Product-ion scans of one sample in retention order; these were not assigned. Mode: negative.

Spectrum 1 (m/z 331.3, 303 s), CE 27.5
313.3   1000
314.3   234
331.3   51

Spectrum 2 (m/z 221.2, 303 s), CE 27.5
123.1   56
177.1   1000
203.0   82

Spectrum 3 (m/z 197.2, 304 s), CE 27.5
59.0   10
83.0   13
153.2   25
153.9   7
164.9   27
179.0   219
180.7   13
182.0   8
197.1   1000

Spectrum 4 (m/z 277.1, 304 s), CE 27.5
205.2   435
233.1   1000

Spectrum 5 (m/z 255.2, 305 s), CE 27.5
113.0   251
141.2   1000
211.2   70
237.2   276
238.2   49
255.2   33

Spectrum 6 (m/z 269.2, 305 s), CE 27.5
111.0   38
127.1   96
139.0   335
141.0   333
143.0   40
155.1   147
156.9   183
197.1   53
221.4   52
223.1   103
225.1   1000
226.1   180
251.1   931
252.2   121
269.2   61

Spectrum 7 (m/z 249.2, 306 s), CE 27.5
205.1   1000
206.1   64

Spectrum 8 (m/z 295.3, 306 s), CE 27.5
185.1   457
186.2   37
188.9   57
209.1   35
223.1   71
237.1   86
251.2   101
277.2   1000
278.2   153

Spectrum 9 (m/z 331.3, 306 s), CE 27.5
313.3   1000
314.3   230
331.3   45

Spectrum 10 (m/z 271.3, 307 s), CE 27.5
112.9   43
141.0   76
225.2   544
226.2   105
252.4   128
253.2   1000
254.2   180
271.1   34

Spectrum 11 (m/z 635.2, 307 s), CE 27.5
253.3   57
307.0   117
381.2   52
407.2   1000
408.3   164
463.4   77
481.2   310
482.1   48
543.3   154

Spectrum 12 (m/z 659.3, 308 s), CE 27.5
245.0   267
246.1   74
253.3   41
254.3   34
307.1   81
328.9   324
330.0   119
431.2   1000
432.3   156
481.3   191
482.3   570
483.3   105
487.3   91
505.3   207
506.3   51
565.2   58
566.3   315
567.3   168

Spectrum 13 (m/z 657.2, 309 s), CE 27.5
245.0   336
253.2   115
329.1   450
381.2   35
403.1   74
481.3   1000
482.2   208
565.3   518
566.2   108

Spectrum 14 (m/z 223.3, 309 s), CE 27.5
203.2   34
205.1   1000
223.1   448

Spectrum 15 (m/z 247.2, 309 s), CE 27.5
149.1   94
203.1   1000

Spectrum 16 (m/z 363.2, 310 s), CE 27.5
143.2   262
173.0   142
227.2   304
242.2   177
258.2   219
263.3   203
269.2   199
305.3   203
307.9   172
317.7   243
319.2   794
321.0   391
323.3   301
330.1   139
336.2   197
344.3   190
345.4   1000
346.3   109

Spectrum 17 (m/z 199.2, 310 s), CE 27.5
181.1   6
199.1   1000

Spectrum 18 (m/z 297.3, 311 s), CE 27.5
169.1   74
185.1   1000
186.2   62
197.2   43
279.2   579
280.3   82

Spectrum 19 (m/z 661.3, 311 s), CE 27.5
245.1   57
307.1   76
433.2   1000
434.2   162
489.3   93
507.2   239
508.4   60
569.2   130

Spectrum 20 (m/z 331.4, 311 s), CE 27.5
279.2   41
313.3   1000
314.3   220
331.3   51

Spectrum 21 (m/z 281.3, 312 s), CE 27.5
94.9   34
111.1   33
149.1   36
155.0   32
163.1   61
206.5   122
207.2   44
219.2   47
235.0   30
236.1   70
237.2   267
247.1   505
250.9   35
262.1   52
263.2   992
264.1   229
270.4   42
281.2   1000

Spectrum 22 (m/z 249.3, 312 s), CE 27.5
151.1   63
204.0   42
205.2   1000
231.1   176

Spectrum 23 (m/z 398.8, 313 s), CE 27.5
221.2   83
288.0   53
331.3   76
340.2   392
341.3   143
342.3   78
354.2   124
355.2   100
356.2   59
369.1   67
370.1   1000
371.2   171
380.2   49
381.3   36
396.2   40
397.2   58

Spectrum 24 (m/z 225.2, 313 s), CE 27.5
83.1   6
207.2   74
225.1   1000

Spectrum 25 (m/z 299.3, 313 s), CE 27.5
155.0   38
156.2   68
167.2   58
169.2   116
183.0   360
184.1   426
185.0   314
186.1   45
199.0   40
234.2   41
253.4   714
254.2   341
255.2   40
280.6   139
281.3   1000
282.2   239
297.5   116
299.2   73

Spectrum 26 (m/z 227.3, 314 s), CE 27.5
208.1   911
209.2   75
212.0   40
227.2   1000

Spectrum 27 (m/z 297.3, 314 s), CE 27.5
139.0   197
155.1   205
169.8   34
183.0   626
184.0   457
185.0   39
198.0   46
225.1   50
233.2   73
253.2   1000
254.2   140
279.2   53
297.2   206

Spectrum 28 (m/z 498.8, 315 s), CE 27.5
249.1   214
269.3   92
301.2   176
323.4   133
425.4   1000
426.4   207
429.4   124
437.3   100
441.3   188
453.4   212
454.3   284
455.3   172
462.5   179
465.2   90
466.3   126
479.5   128
480.7   326
481.7   145

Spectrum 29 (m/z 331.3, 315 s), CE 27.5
313.4   1000
314.3   144
331.3   30

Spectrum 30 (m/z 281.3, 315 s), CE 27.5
83.2   40
97.0   40
169.4   43
187.2   63
195.2   68
218.3   35
223.1   40
226.3   43
236.1   50
237.1   83
238.4   51
245.2   53
250.9   39
261.0   32
263.3   1000
264.2   172
281.3   725

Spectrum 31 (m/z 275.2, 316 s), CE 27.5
177.2   124
231.2   1000
257.1   55

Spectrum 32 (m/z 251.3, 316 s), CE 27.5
83.0   35
206.3   81
215.2   30
231.2   62
233.2   1000
234.2   108
251.3   144

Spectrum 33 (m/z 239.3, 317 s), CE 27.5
203.3   16
219.1   5
221.2   145
222.3   17
239.2   1000

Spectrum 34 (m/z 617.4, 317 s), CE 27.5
223.0   47
241.1   382
257.3   267
258.2   44
301.2   855
302.3   202
315.0   695
316.3   85
333.2   49
437.2   1000
438.2   171

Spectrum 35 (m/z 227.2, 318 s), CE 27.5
209.1   37
210.2   7
227.2   1000

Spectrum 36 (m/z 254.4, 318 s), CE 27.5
197.0   44
211.2   42
233.7   71
234.4   341
235.4   50
238.1   266
239.0   28
254.4   1000

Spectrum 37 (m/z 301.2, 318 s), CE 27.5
203.2   50
257.2   1000

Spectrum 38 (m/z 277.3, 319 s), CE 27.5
179.2   48
219.2   33
233.2   1000
234.3   60
257.1   38
259.3   310
260.3   51

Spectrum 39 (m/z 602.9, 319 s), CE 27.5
257.3   347
258.1   31
277.2   718
278.2   89
301.2   1000
302.3   198
545.5   42

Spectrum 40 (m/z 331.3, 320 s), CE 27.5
313.3   1000
314.3   143

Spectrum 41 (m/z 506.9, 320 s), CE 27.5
151.1   34
152.9   32
253.3   60
277.3   62
279.2   1000
315.3   61
351.3   44
352.5   34
365.4   46
377.6   31
389.3   224
405.3   33
463.5   52
469.8   54
476.3   64
477.4   54
488.6   117
489.3   63

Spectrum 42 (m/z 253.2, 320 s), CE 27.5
235.2   67
253.2   1000

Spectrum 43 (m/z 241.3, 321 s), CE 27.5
223.3   92
224.5   13
241.2   1000

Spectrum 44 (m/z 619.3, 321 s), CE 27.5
223.1   34
241.0   275
259.2   101
303.2   1000
304.3   172
315.0   446
316.1   75
439.2   562
440.2   124

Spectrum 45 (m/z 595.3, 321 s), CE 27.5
223.1   39
241.1   422
279.2   1000
280.3   131
315.1   448
415.2   719
416.3   96

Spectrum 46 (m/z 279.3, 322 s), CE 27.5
259.4   52
261.2   1000
262.3   189
279.3   32

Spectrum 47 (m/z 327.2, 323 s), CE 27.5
191.2   70
229.1   33
283.2   1000

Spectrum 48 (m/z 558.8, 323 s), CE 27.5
427.4   1000
428.4   73

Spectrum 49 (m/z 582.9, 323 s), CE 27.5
279.3   1000
280.3   143

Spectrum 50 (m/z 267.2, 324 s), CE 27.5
249.3   810
250.2   101
267.2   1000

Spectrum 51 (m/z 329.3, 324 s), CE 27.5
231.3   78
285.2   1000
286.3   86
311.3   48

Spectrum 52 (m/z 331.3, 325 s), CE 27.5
232.2   59
285.2   60
286.3   1000
287.3   107
312.4   70
313.3   652
314.2   154

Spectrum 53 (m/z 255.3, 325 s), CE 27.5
236.6   25
237.3   176
255.2   1000

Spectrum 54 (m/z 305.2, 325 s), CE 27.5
207.3   36
219.2   40
261.2   1000
285.2   73
287.1   329
288.3   47
303.3   66

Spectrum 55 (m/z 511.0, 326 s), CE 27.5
227.1   826
255.2   806
271.4   216
281.2   1000
282.3   540
283.1   517
308.6   376
411.6   285
423.3   443
424.4   270
437.3   225
453.8   301
478.4   642
479.5   312
480.4   403
492.7   239
493.4   292
497.8   227

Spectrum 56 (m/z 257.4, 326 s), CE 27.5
238.2   907
239.4   58
257.4   1000

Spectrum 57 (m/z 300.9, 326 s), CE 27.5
226.3   88
227.2   63
237.0   164
242.2   127
253.6   61
254.3   250
257.2   1000
268.2   88
269.0   142
272.5   139
273.3   108
280.4   55
282.4   281
283.1   723
284.0   132
285.2   92
286.4   71
301.2   104

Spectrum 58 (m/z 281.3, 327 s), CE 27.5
83.3   28
111.2   28
170.2   29
180.9   94
261.4   107
263.2   769
264.3   51
281.3   1000

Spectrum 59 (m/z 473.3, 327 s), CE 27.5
205.1   743
206.2   121
267.1   179
416.2   31
443.3   165
444.3   33
457.3   898
458.3   740
459.2   133
473.3   1000

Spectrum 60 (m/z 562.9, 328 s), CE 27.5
281.4   152
283.3   132
295.0   133
297.3   1000
325.3   503
427.7   130
428.4   166
429.5   393
430.7   159
476.9   79
506.6   281
517.9   85
519.6   187
532.6   261
537.7   141
544.6   135
545.7   187
562.7   88

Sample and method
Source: Rattus norvegicus
Instrument: Thermo Q Exactive Orbitrap
Method: negative mode, reversed phase C18-PFP
Material: brain tissue
Sample: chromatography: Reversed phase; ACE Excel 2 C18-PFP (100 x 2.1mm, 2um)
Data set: Cocaine administration and withdrawal
